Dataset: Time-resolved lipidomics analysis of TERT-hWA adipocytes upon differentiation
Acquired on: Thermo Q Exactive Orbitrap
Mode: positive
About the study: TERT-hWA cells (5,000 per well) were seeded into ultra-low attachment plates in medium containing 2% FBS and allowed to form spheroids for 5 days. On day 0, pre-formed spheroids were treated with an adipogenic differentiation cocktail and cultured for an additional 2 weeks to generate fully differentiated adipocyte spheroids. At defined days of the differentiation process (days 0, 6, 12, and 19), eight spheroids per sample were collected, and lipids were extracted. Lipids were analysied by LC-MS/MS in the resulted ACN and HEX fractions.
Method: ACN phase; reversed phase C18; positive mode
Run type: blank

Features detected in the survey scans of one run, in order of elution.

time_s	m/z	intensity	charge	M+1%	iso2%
543	499.2895	5.1e4	-	-	-
546	381.3416	3.2e4	-	-	-
546	260.1941	2.8e4	-	-	-
546	693.8377	2.4e4	-	-	-
549	409.2724	4.3e4	-	-	-
549	279.1802	3.0e4	-	-	-
552	691.4859	5.0e4	-	-	-
552	688.7639	2.7e4	-	-	-
554	607.3922	1.2e5	-	-	-
554	624.4186	1.0e5	-	-	-
554	1032.7750	3.1e4	-	-	-
554	688.5223	2.5e4	-	-	-
554	787.8422	2.5e4	-	-	-
557	629.3734	1.0e5	-	-	-
557	504.4995	8.1e4	-	-	-
557	740.7661	3.9e4	-	-	-
557	311.1845	2.9e4	-	-	-
557	344.2073	2.9e4	-	-	-
557	414.3130	2.8e4	-	-	-
557	555.1776	2.4e4	-	-	-
560	586.4389	1.2e5	-	-	-
563	389.3465	3.5e4	-	-	-
563	271.2271	3.2e4	-	-	-
565	295.1157	3.7e4	-	-	-
565	283.1756	3.2e4	-	-	-
568	757.4450	9.3e4	-	-	-
568	572.4891	8.7e4	-	-	-
568	565.3879	5.7e4	-	-	-
568	666.6044	4.1e4	-	-	-
568	309.2839	3.0e4	-	-	-
568	379.2531	2.8e4	-	-	-
568	582.8634	2.4e4	-	-	-
571	383.2221	1.3e5	-	-	-
571	592.4584	1.1e5	-	-	-
571	313.2357	3.7e4	-	-	-
571	439.8723	3.2e4	-	-	-
571	374.2541	3.1e4	-	-	-
573	728.2669	6.4e4	-	-	-
573	640.5886	6.3e4	-	-	-
573	503.4104	3.8e4	-	-	-
573	364.3061	3.1e4	-	-	-
573	330.1703	2.7e4	-	-	-
576	429.2615	6.3e4	-	-	-
576	525.3929	5.5e4	-	-	-
576	536.8789	3.2e4	-	-	-
579	496.8272	2.7e4	-	-	-
579	317.8859	2.7e4	-	-	-
579	424.8979	2.6e4	-	-	-
579	350.8224	2.6e4	-	-	-
581	286.1653	2.5e4	-	-	-
584	269.0746	5.7e4	-	-	-
584	276.1810	3.9e4	-	-	-
584	688.5214	3.8e4	-	-	-
584	369.1891	3.7e4	-	-	-
584	257.0999	3.7e4	-	-	-
584	328.2485	3.3e4	-	-	-
584	320.2436	3.3e4	-	-	-
584	297.1688	2.8e4	-	-	-
584	486.7980	2.8e4	-	-	-
584	767.7846	2.4e4	-	-	-
587	427.2462	3.1e4	-	-	-
587	255.1212	3.0e4	-	-	-
587	282.8351	3.0e4	-	-	-
589	271.0331	7.1e4	-	-	-
589	283.2259	3.6e4	-	-	-
589	309.1313	3.5e4	-	-	-
592	555.3818	5.1e4	-	-	-
592	337.2351	4.1e4	-	-	-
592	311.1844	3.5e4	-	-	-
592	432.9192	2.7e4	-	-	-
595	324.2750	3.1e4	-	-	-
595	308.2073	3.0e4	-	-	-
595	397.1839	2.8e4	-	-	-
595	688.7639	2.4e4	-	-	-
597	285.1312	5.8e4	-	-	-
597	323.1469	4.5e4	-	-	-
597	738.6481	3.5e4	-	-	-
597	844.7938	3.3e4	-	-	-
597	393.2877	3.2e4	-	-	-
597	1032.7736	2.9e4	-	-	-
600	562.4841	1.2e5	-	-	-
600	325.1996	3.4e4	-	-	-
600	348.2386	3.3e4	-	-	-
603	690.5078	3.5e4	-	-	-
603	265.1800	3.2e4	-	-	-
603	326.2688	3.1e4	-	-	-
603	279.1802	2.8e4	-	-	-
605	460.4732	5.6e4	-	-	-
605	406.2445	4.0e4	-	-	-
605	758.5700	3.6e4	-	-	-
605	787.8419	3.5e4	-	-	-
605	306.2642	2.7e4	-	-	-
608	692.4814	8.4e4	-	-	-
608	647.4234	7.3e4	1	45	-
608	271.1156	6.6e4	-	-	-
608	563.4872	4.4e4	-	-	-
608	489.8767	3.9e4	-	-	-
608	316.1757	3.2e4	-	-	-
611	999.2909	1.3e5	1	86	-
611	998.2905	1.3e5	-	-	-
611	428.1995	4.6e4	-	-	-
611	330.2641	3.8e4	-	-	-
611	348.2023	2.5e4	-	-	-
613	414.3130	3.5e4	-	-	-
613	336.2021	3.5e4	-	-	-
613	282.8352	3.3e4	-	-	-
613	560.4238	3.1e4	-	-	-
613	272.9446	3.0e4	-	-	-
616	352.2482	4.1e4	-	-	-
616	281.1365	3.9e4	-	-	-
616	479.3947	3.8e4	-	-	-
616	954.7573	3.7e4	-	-	-
616	342.3006	3.4e4	-	-	-
616	392.2651	3.3e4	-	-	-
616	480.1584	3.1e4	-	-	-
616	265.1425	3.0e4	-	-	-
616	353.9012	2.8e4	-	-	-
616	628.1923	2.8e4	-	-	-
619	267.1207	6.2e4	-	-	-
619	305.2526	3.4e4	-	-	-
619	399.2505	3.4e4	-	-	-
619	742.7630	3.1e4	-	-	-
619	443.3348	2.8e4	-	-	-
622	349.0605	5.6e4	-	-	-
622	381.1891	3.4e4	-	-	-
622	298.3473	2.9e4	-	-	-
624	352.1032	4.9e4	-	-	-
624	766.7792	4.3e4	-	-	-
624	376.2335	4.0e4	-	-	-
624	310.9132	3.9e4	-	-	-
624	431.2387	3.6e4	-	-	-
624	635.8798	3.4e4	-	-	-
624	283.1156	3.3e4	-	-	-
624	1032.7748	2.9e4	-	-	-
627	762.8209	5.8e4	-	-	-
627	299.1469	4.8e4	-	-	-
627	399.1785	4.7e4	-	-	-
627	808.7532	2.9e4	-	-	-
629	569.3982	8.2e4	1	35	-
629	562.5413	4.9e4	-	-	-
629	385.1541	3.7e4	-	-	-
629	845.8001	3.5e4	-	-	-
629	585.4772	2.9e4	-	-	-
629	332.2435	2.8e4	-	-	-
632	490.4266	9.7e4	1	42	-
632	518.4578	7.2e4	-	-	-
632	311.1469	7.1e4	-	-	-
632	492.4422	6.6e4	-	-	-
632	498.4008	4.9e4	-	-	-
632	339.1419	4.7e4	-	-	-
632	327.1784	3.8e4	-	-	-
632	297.1684	3.3e4	-	-	-
632	293.1364	2.8e4	-	-	-
635	834.2206	1.0e5	1	76	-
635	497.3977	8.8e4	-	-	-
635	300.2538	3.9e4	-	-	-
635	427.2457	3.1e4	-	-	-
635	252.1812	3.0e4	-	-	-
637	391.1078	5.7e4	-	-	-
637	329.1575	5.4e4	-	-	-
637	367.1732	3.7e4	-	-	-
637	259.2053	2.9e4	-	-	-
640	325.1627	4.7e4	-	-	-
640	336.2384	4.1e4	-	-	-
640	334.8372	3.2e4	-	-	-
640	297.1313	3.2e4	-	-	-
645	1159.8430	9.3e4	1	76	-
645	299.2584	4.7e4	-	-	-
648	504.8596	1.1e5	-	-	-
648	393.2880	8.1e4	-	-	-
648	707.4918	7.7e4	-	-	-
648	749.5393	7.2e4	-	-	-
648	604.7906	5.8e4	-	-	-
648	998.5747	5.6e4	-	-	-
648	421.8892	4.8e4	-	-	-
648	283.9728	4.0e4	-	-	-
648	283.1753	3.4e4	-	-	-
651	963.5874	1.1e5	1	48	-
651	957.3841	1.1e5	-	-	-
651	889.3965	1.1e5	-	-	-
651	835.5238	9.5e4	1	61	-
651	706.4943	7.9e4	-	-	-
651	1070.7556	7.6e4	1	79	-
651	495.8343	5.5e4	-	-	-
651	834.7656	5.0e4	-	-	-
651	820.5353	4.7e4	-	-	-
651	545.4577	4.3e4	-	-	-
653	685.3865	9.5e4	-	-	-
653	818.7818	9.3e4	-	-	-
653	846.5048	7.5e4	-	-	-
653	551.3002	7.1e4	-	-	-
653	670.4104	5.8e4	-	-	-
653	326.2541	5.1e4	-	-	-
653	327.3818	4.1e4	-	-	-
656	580.4943	5.9e4	-	-	-
656	608.5265	5.2e4	-	-	-
656	489.3946	4.8e4	-	-	-
659	462.1473	6.6e4	-	-	-
659	582.8631	4.2e4	-	-	-
659	306.8519	4.0e4	-	-	-
662	276.1194	5.0e4	-	-	-
662	330.1701	3.6e4	-	-	-
664	668.6198	4.6e4	-	-	-
664	338.3420	3.9e4	-	-	-
664	489.8767	3.6e4	-	-	-
664	536.8789	3.5e4	-	-	-
664	384.3472	3.1e4	-	-	-
664	672.5257	2.9e4	-	-	-
670	404.2648	3.5e4	-	-	-
672	328.3213	4.1e4	-	-	-
672	312.2528	4.0e4	-	-	-
672	320.2435	3.8e4	-	-	-
672	480.1581	3.4e4	-	-	-
672	316.1755	3.4e4	-	-	-
672	335.1748	3.4e4	-	-	-
672	305.2522	3.3e4	-	-	-
672	312.2306	3.1e4	-	-	-
675	513.3716	6.6e4	-	-	-
675	518.5153	6.1e4	-	-	-
675	576.5571	5.7e4	-	-	-
675	786.6008	3.7e4	-	-	-
678	560.4716	1.1e5	-	-	-
678	553.3701	6.0e4	-	-	-
678	415.1859	4.5e4	-	-	-
678	373.0698	3.7e4	-	-	-
678	293.1363	3.3e4	-	-	-
678	332.0059	3.2e4	-	-	-
683	585.4498	8.1e4	1	45	-
683	417.3776	5.5e4	-	-	-
683	406.3296	3.8e4	-	-	-
683	294.2643	3.6e4	-	-	-
683	625.8500	3.3e4	-	-	-
683	344.2071	2.9e4	-	-	-
686	406.2806	1.2e5	-	-	-
686	255.1209	3.1e4	-	-	-
686	293.2101	2.9e4	-	-	-
688	760.5852	1.3e5	1	45	-
688	300.2171	6.2e4	-	-	-
688	408.3110	4.0e4	-	-	-
688	408.3325	3.3e4	-	-	-
691	309.2837	3.1e4	-	-	-
694	444.2873	3.7e4	-	-	-
694	281.1364	3.6e4	-	-	-
694	450.3215	3.5e4	-	-	-
694	316.2486	3.4e4	-	-	-
694	693.8375	3.2e4	-	-	-
694	555.1774	2.6e4	-	-	-
696	738.6250	8.5e4	1	61	-
696	336.2385	3.5e4	-	-	-
696	319.2847	3.1e4	-	-	-
696	484.8012	3.0e4	-	-	-
699	803.5442	3.3e4	-	-	-
699	384.3476	3.2e4	-	-	-
702	908.2390	6.6e4	-	-	-
702	557.8641	3.3e4	-	-	-
704	590.3977	7.7e4	-	-	-
704	404.2649	3.1e4	-	-	-
710	448.2914	5.8e4	-	-	-
710	253.2162	4.4e4	-	-	-
710	390.2491	3.7e4	-	-	-
710	353.1573	3.3e4	-	-	-
712	766.7791	4.1e4	-	-	-
712	316.1755	3.7e4	-	-	-
712	294.2643	3.5e4	-	-	-
715	596.6096	8.3e4	-	-	-
715	631.8098	4.4e4	-	-	-
715	787.8423	3.8e4	-	-	-
715	439.8723	3.5e4	-	-	-
715	273.1389	3.1e4	-	-	-
718	949.7951	7.8e4	1	61	-
718	378.3582	5.6e4	-	-	-
718	708.8202	5.4e4	-	-	-
718	393.2878	3.8e4	-	-	-
718	480.1588	3.6e4	-	-	-
718	480.3537	3.2e4	-	-	-
721	532.5307	8.4e4	-	-	-
721	685.2654	7.8e4	-	-	-
721	635.8799	4.8e4	-	-	-
721	489.8767	4.0e4	-	-	-
721	279.1802	3.7e4	-	-	-
721	302.2329	3.6e4	-	-	-
721	407.2823	3.4e4	-	-	-
721	399.3085	3.2e4	-	-	-
721	422.3850	3.1e4	-	-	-
721	271.1895	3.1e4	-	-	-
723	776.8068	5.0e4	-	-	-
723	397.1840	4.4e4	-	-	-
723	286.2744	4.1e4	-	-	-
723	427.2461	4.1e4	-	-	-
723	284.1861	3.9e4	-	-	-
723	360.2377	3.4e4	-	-	-
723	384.3475	3.3e4	-	-	-
726	373.1396	4.5e4	-	-	-
726	740.7657	3.8e4	-	-	-
726	767.7838	3.3e4	-	-	-
726	278.1316	3.3e4	-	-	-
728	427.8472	4.2e4	-	-	-
728	421.8890	4.0e4	-	-	-
728	628.1929	3.4e4	-	-	-
728	292.8637	3.3e4	-	-	-
728	404.2648	3.2e4	-	-	-
731	474.4887	6.0e4	-	-	-
731	375.0669	3.9e4	-	-	-
731	352.9837	3.4e4	-	-	-
734	563.4651	4.4e4	-	-	-
734	300.2537	4.1e4	-	-	-
736	304.2122	4.7e4	-	-	-
736	327.3818	3.6e4	-	-	-
736	260.1940	3.1e4	-	-	-
739	888.7667	3.9e4	-	-	-
742	636.5570	9.9e4	-	-	-
742	305.2452	3.0e4	-	-	-
744	359.2542	4.4e4	-	-	-
747	610.5415	5.1e4	-	-	-
747	625.8501	3.8e4	-	-	-
747	342.3006	3.1e4	-	-	-
750	954.7566	4.5e4	-	-	-
750	803.5441	3.5e4	-	-	-
750	255.1211	3.4e4	-	-	-
750	488.9562	2.9e4	-	-	-
752	416.8131	3.5e4	-	-	-
752	381.3412	3.4e4	-	-	-
752	898.7961	3.2e4	-	-	-
758	309.2837	3.7e4	-	-	-
760	551.5521	5.3e4	-	-	-
760	261.1312	3.4e4	-	-	-
760	351.1783	3.4e4	-	-	-
760	277.1421	3.3e4	-	-	-
763	546.5469	4.3e4	-	-	-
763	322.2956	3.2e4	-	-	-
768	420.2600	4.3e4	-	-	-
768	855.8295	3.3e4	-	-	-
768	544.8928	3.0e4	-	-	-
771	693.8375	3.9e4	-	-	-
771	480.1585	3.7e4	-	-	-
771	271.2271	3.5e4	-	-	-
771	288.9223	3.5e4	-	-	-
774	294.2643	3.7e4	-	-	-
774	305.2523	3.6e4	-	-	-
774	346.0321	3.4e4	-	-	-
776	703.8670	3.7e4	-	-	-
776	406.2442	3.2e4	-	-	-
779	672.5257	3.4e4	-	-	-
779	390.2492	3.2e4	-	-	-
782	488.5043	6.5e4	-	-	-
782	409.2341	3.2e4	-	-	-
784	353.1939	3.4e4	-	-	-
787	419.3523	1.4e5	-	-	-
787	492.4421	5.9e4	-	-	-
787	276.1809	4.2e4	-	-	-
787	407.2816	3.7e4	-	-	-
787	625.8492	3.7e4	-	-	-
787	601.4720	3.3e4	-	-	-
790	548.4605	1.1e5	-	-	-
790	943.7366	9.4e4	1	71	-
790	548.5397	8.8e4	-	-	-
790	590.5522	8.8e4	-	-	-
790	330.1702	3.6e4	-	-	-
792	427.8472	4.1e4	-	-	-
792	319.2846	3.8e4	-	-	-
792	283.1755	3.8e4	-	-	-
792	479.3944	3.6e4	-	-	-
795	786.2543	9.5e4	-	-	-
795	787.2547	8.8e4	-	-	-
795	845.8000	4.3e4	-	-	-
795	375.0668	4.2e4	-	-	-
795	281.1363	4.2e4	-	-	-
795	366.2640	4.0e4	-	-	-
795	342.3004	3.5e4	-	-	-
795	330.2641	3.4e4	-	-	-
798	258.2068	4.2e4	-	-	-
798	420.9684	3.7e4	-	-	-
798	260.1940	3.5e4	-	-	-
800	888.7666	3.7e4	-	-	-
800	384.3475	3.3e4	-	-	-
803	408.3106	3.4e4	-	-	-
806	672.7772	4.5e4	-	-	-
806	448.3506	4.2e4	-	-	-
808	624.6414	6.0e4	-	-	-
808	536.8787	4.2e4	-	-	-
811	638.6567	1.1e5	1	48	-
811	652.6724	1.0e5	1	53	-
811	596.6095	9.0e4	-	-	-
811	350.2177	4.9e4	-	-	-
814	327.3817	4.6e4	-	-	-
816	273.1389	4.3e4	-	-	-
819	612.5571	1.0e5	-	-	-
819	529.4625	8.6e4	-	-	-
819	439.8723	3.5e4	-	-	-
822	495.8344	4.4e4	-	-	-
822	427.2461	4.1e4	-	-	-
824	591.4968	1.1e5	-	-	-
824	415.1858	3.8e4	-	-	-
827	409.2722	5.4e4	-	-	-
827	427.8471	4.6e4	-	-	-
827	502.5199	4.2e4	-	-	-
827	420.9686	3.9e4	-	-	-
827	336.2383	3.8e4	-	-	-
827	274.1711	3.3e4	-	-	-
830	381.3411	4.3e4	-	-	-
